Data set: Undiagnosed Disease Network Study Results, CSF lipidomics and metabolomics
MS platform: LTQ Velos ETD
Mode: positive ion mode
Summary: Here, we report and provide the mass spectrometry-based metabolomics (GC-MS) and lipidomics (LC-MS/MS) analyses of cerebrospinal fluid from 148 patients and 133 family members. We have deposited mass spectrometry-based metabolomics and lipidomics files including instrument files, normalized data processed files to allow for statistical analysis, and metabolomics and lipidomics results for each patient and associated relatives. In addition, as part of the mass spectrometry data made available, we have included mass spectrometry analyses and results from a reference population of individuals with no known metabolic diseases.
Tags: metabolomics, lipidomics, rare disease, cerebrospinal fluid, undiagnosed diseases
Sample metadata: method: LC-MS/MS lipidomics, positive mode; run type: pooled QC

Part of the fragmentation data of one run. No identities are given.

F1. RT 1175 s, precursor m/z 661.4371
- >15%: 493.2505, 549.3128, 605.3754, 661.4385

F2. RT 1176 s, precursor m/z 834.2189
- >15%: 184.0733, 223.0637, 266.9989, 281.0510, 285.0096, 299.0616, 341.0176, 355.0700
- <15%: 124.9999, 146.9817, 147.0650, 149.0448, 207.0323, 225.0431, 297.0800, 359.0286, 371.1008, 429.0874, 628.5383, 650.5190

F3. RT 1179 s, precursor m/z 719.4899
- >15%: 184.0384, 719.4817
- <15%: 185.0250, 661.4160, 701.7443

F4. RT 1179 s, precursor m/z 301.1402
- >15%: 240.2505, 301.1441
- <15%: 95.1177, 111.0388, 133.1763, 171.1013, 189.1809, 199.1164, 203.2035, 209.0564, 213.1349, 214.9002, 241.1348, 243.0558, 245.0583, 255.2513, 259.7172, 283.2158, 284.2595

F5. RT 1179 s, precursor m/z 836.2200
- >15%: 184.0733, 281.0511, 355.0698, 357.0674
- <15%: 124.9997, 149.0444, 185.0766, 207.0322, 223.0637, 224.0639, 225.0464, 266.9994, 267.9986, 268.9935, 282.0528, 283.0479, 285.0090, 286.0089, 287.0066, 299.0610, 300.0621, 301.0557, 341.0176, 342.0171, 343.0150, 356.0708, 359.0285

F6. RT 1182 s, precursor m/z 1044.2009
- >15%: 905.1608, 921.1686, 936.9371, 993.1411, 1009.0045, 1026.9873
- <15%: 794.5262, 814.5437, 817.0130, 831.1158, 833.6529, 902.0563, 904.4048, 924.2761, 925.0290, 925.6621, 926.6506, 928.7305, 942.8920, 958.6191, 959.6164, 970.7642, 982.1265, 983.7649, 984.5649, 985.5728, 986.5846, 992.4984, 993.7505, 1005.9035, 1006.5649, 1007.9259, 1009.6672, 1025.9127, 1028.0682, 1029.8713

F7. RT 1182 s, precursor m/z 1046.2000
- >15%: 907.1102, 923.1757, 939.1038, 995.0496, 1010.2609, 1011.1728, 1029.1266
- <15%: 314.6641, 561.3304, 750.4069, 773.4654, 814.5679, 815.7333, 816.9503, 818.9700, 833.1086, 898.5148, 899.3301, 906.0309, 921.6102, 922.4102, 928.6648, 930.1062, 940.8495, 945.7000, 960.9252, 961.7200, 970.2015, 986.4962, 987.6442, 990.5956, 993.2654, 1008.4805, 1014.9435, 1027.8687, 1030.0703

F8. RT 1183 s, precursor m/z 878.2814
- >15%: 149.0446, 266.9997, 281.0505, 285.0104, 341.0177, 355.0700, 359.0287
- <15%: 147.0650, 170.9125, 181.9047, 205.2180, 207.0316, 210.9571, 215.8180, 221.0848, 223.0642, 225.0432, 227.1624, 251.0955, 268.2994, 284.2334, 299.0609, 306.9936, 371.0980, 415.0355, 419.4555, 429.0895, 447.7227, 481.1290, 535.8581, 582.4727, 594.9723, 640.9461, 645.3181, 831.7504

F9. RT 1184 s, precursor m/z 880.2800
- >15%: 355.0654, 356.0516, 357.0849, 817.0966
- <15%: 267.0499, 281.0353, 282.0768, 283.1010, 299.0129, 341.1162, 371.1444, 372.0865, 373.1367, 429.1103, 430.1129, 431.0553, 445.0683, 446.1582, 447.1660, 503.1946, 504.1444, 505.1004, 521.2449, 577.0087, 578.1129, 579.1739, 595.1580, 794.5938, 800.8909, 814.7532, 815.5989, 845.2288

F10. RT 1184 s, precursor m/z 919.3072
- >15%: 831.1292, 833.6306, 834.6557, 859.7828, 862.6594, 863.5508, 879.3947, 901.1474
- <15%: 407.2347, 448.4431, 475.5027, 478.6835, 490.3840, 509.5214, 533.3602, 580.2734, 631.7695, 686.3752, 740.5931, 742.8289, 764.4910, 786.2087, 800.8298, 801.7980, 837.7080, 839.7443, 858.7809, 860.8764, 861.9920, 868.7794, 872.0365, 874.7730, 876.1003, 883.4448, 893.8574, 898.1903

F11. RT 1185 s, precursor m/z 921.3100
- >15%: 395.2752, 428.2585, 431.1065, 487.5119, 490.5273, 584.5129, 591.0634, 616.5242, 620.3602, 673.3589, 728.3165, 781.7100, 786.7906, 800.7773, 805.6446, 817.1170, 820.6942, 822.3802, 823.3849, 833.1276, 835.8966, 836.7167, 850.7988, 859.2822, 860.6460, 861.6296, 863.4915, 901.5422, 903.7519, 904.9882, 912.7122
- <15%: 649.4490, 774.7053, 831.2944, 858.5351, 876.5742

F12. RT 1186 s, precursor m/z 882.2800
- >15%: 142.0377, 184.0741, 355.0693, 356.0676, 357.0696, 380.3309, 402.0787, 440.5228, 573.1490, 631.0464, 691.5622, 784.4520, 796.1889, 811.1737

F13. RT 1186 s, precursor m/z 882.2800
- >15%: 355.0538, 356.0787, 357.0654, 818.3566, 819.2034
- <15%: 269.0463, 281.0411, 283.2647, 341.9713, 358.1343, 359.0623, 371.3605, 372.2630, 373.1300, 374.1317, 429.1182, 431.1562, 432.2268, 433.1140, 445.1436, 447.2465, 448.1316, 503.1517, 504.0653, 505.1088, 506.1846, 507.1939, 578.3852, 579.1302, 580.1589, 581.2049, 802.9744, 817.2415, 823.4397, 841.9131, 847.3214

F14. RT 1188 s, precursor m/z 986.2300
- >15%: 950.9763
- <15%: 281.0284, 355.1418, 357.1417, 373.1261, 429.0801, 430.1183, 431.1853, 447.1154, 489.0584, 490.1693, 491.1608, 507.0794, 565.1175, 579.1677, 581.1226, 637.1147, 639.2045, 653.2983, 654.2676, 655.1782, 677.5439, 711.1356, 712.1996, 713.2057, 727.2383, 728.2606, 729.1824, 803.2870, 848.8068, 879.1835, 928.6115, 935.0818, 950.0007, 969.8872

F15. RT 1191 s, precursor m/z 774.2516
- >15%: 184.0732, 266.9983, 281.0515, 285.0098, 341.0168, 355.0700
- <15%: 99.9833, 146.9754, 156.0963, 169.1207, 185.0772, 186.0893, 203.0315, 203.2013, 209.2204, 221.0814, 221.2807, 223.0634, 299.0607, 359.0296, 371.0976, 385.2662, 429.0862, 522.9039, 561.6396, 584.0910, 706.4459, 743.6999

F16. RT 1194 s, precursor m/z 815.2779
- >15%: 146.9817, 196.9005, 233.0920, 257.1818, 408.2188, 523.5185, 622.6544, 669.4262, 744.6518, 767.6893, 796.5746, 797.5821, 809.6429

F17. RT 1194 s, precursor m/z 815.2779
- >15%: 755.5602, 756.6673, 796.7132, 797.7153
- <15%: 281.2159, 639.9753, 683.6449, 729.9337, 741.8757, 757.8976, 759.5450, 771.2509, 799.3343, 807.1814

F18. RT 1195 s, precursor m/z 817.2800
- >15%: 623.0665, 697.0250, 711.0703, 727.1689, 757.6281, 758.6222, 784.9981, 799.0656
- <15%: 221.2042, 341.2701, 355.0352, 401.0707, 414.9568, 462.4714, 463.4930, 464.3962, 474.9984, 534.9781, 559.5806, 563.1085, 595.0432, 595.9581, 609.1214, 634.5642, 725.9395, 729.0371, 731.9874, 743.9696, 752.8690, 759.4404, 799.7357, 801.1525

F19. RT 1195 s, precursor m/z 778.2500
- >15%: 282.0771, 283.1141, 299.0445, 355.0029, 356.0549, 357.0950, 358.1193, 359.1156, 371.0557, 372.0523, 373.0512, 374.0670, 375.1432, 429.1095, 432.0550, 433.0524, 445.1732, 446.1399, 447.1524, 448.1628, 449.2249, 521.1620, 522.1963, 523.1346
- <15%: 267.0329, 281.1069, 297.0985, 298.1694, 300.0643, 343.0247, 344.0663, 430.1188, 431.1871, 520.1584, 597.1188, 761.4835

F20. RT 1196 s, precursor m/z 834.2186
- >15%: 146.9815, 184.0733, 650.5201
- <15%: 118.0376, 133.0869, 135.1213, 214.9866, 245.1761, 248.0315, 274.7839, 313.3180, 328.7798, 333.1189, 432.3419, 513.4540, 595.1958, 624.9908, 628.5458, 649.5222, 651.5263, 710.2954, 715.1655, 774.5329

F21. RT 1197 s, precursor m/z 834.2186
- >15%: 774.5695, 775.5511, 817.1583
- <15%: 184.1290, 650.5143, 697.1995, 711.2074, 726.3994, 727.2073, 746.1228, 773.5474, 785.2305, 799.2894, 801.1620, 815.8517, 818.0665

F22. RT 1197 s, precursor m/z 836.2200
- >15%: 819.1763
- <15%: 184.1062, 699.1173, 713.2580, 728.4755, 729.2759, 775.9928, 776.6118, 777.7805, 787.2579, 790.8624, 801.3594, 803.1555, 817.6065, 819.7906

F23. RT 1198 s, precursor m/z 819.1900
- >15%: 625.0839, 638.7007, 699.0516, 712.2322, 713.1251, 729.0214, 759.5574, 787.2215, 801.2164
- <15%: 184.1548, 221.1075, 262.2648, 464.3521, 476.9052, 551.0891, 565.1191, 611.0258, 623.0467, 624.0936, 635.3742, 639.7637, 656.7819, 657.6763, 697.1190, 698.1573, 711.0889, 714.1104, 727.1660, 731.1307, 758.6752, 760.6807, 802.0816, 803.2043

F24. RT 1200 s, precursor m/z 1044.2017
- >15%: 992.5123, 993.1606, 1009.0928
- <15%: 682.8139, 816.7032, 831.1751, 856.8302, 890.7234, 905.1196, 910.5953, 921.1993, 926.4672, 928.6351, 937.1432, 958.6248, 959.6594, 984.5458, 986.4895, 1007.6609, 1009.8098, 1026.4324, 1027.2742, 1028.0552

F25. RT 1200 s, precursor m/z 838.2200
- >15%: 821.1490
- <15%: 184.2024, 450.0903, 701.2674, 715.2321, 730.4849, 731.3459, 747.2638, 753.6603, 761.6448, 780.0736, 780.7602, 789.4126, 791.7524, 795.9112, 805.2603, 819.6100, 821.8099, 833.9974

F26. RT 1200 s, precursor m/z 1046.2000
- >15%: 994.2461, 995.1068, 1010.9712
- <15%: 611.5893, 734.6562, 792.3231, 819.0984, 832.7933, 833.6764, 848.6592, 893.1170, 906.9130, 907.5867, 921.1851, 928.3618, 930.4880, 939.1366, 960.6648, 961.7126, 988.5439, 1009.4109, 1011.7849, 1012.7729, 1014.9435, 1028.5039, 1029.3054

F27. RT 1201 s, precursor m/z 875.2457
- >15%: 790.7706, 816.6834, 817.6993
- <15%: 692.6435, 756.6747, 757.6807, 815.6458, 824.6877, 832.6802, 857.8843, 858.9908

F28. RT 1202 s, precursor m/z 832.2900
- >15%: 281.0222, 429.0481, 503.0370, 649.5264, 741.1771, 773.5186
- <15%: 299.0698, 341.0731, 355.1076, 371.0244, 445.0294, 519.2271, 725.0826, 740.4412, 772.6344

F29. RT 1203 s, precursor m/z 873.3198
- >15%: 518.3938, 530.6011, 531.6171, 548.4875, 689.5530, 690.5361, 710.6453, 756.5781, 757.6664, 813.5467, 814.5649, 815.6730, 837.5389
- <15%: 264.3180, 491.3871, 492.3459, 519.3889, 540.3454, 546.3616, 549.7155, 632.0146, 711.7314, 753.7691, 769.5933, 772.6561, 788.5674, 790.6292, 792.8965, 807.6438, 829.4969, 832.6652, 833.6663, 836.5494, 848.0979, 855.7003, 856.4935

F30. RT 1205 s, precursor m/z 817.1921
- >15%: 146.9816, 478.3272, 574.4860, 611.5395, 633.5216, 634.5262, 698.4830, 757.5098, 758.5212
- <15%: 97.1009, 165.2084, 184.0676, 186.0414, 239.0338, 243.0004, 271.9066, 319.7065, 364.2671, 534.9652, 552.5092, 573.4846, 581.2007, 612.5438, 621.4583, 694.0421, 697.4750, 710.6066, 728.9230, 756.5535
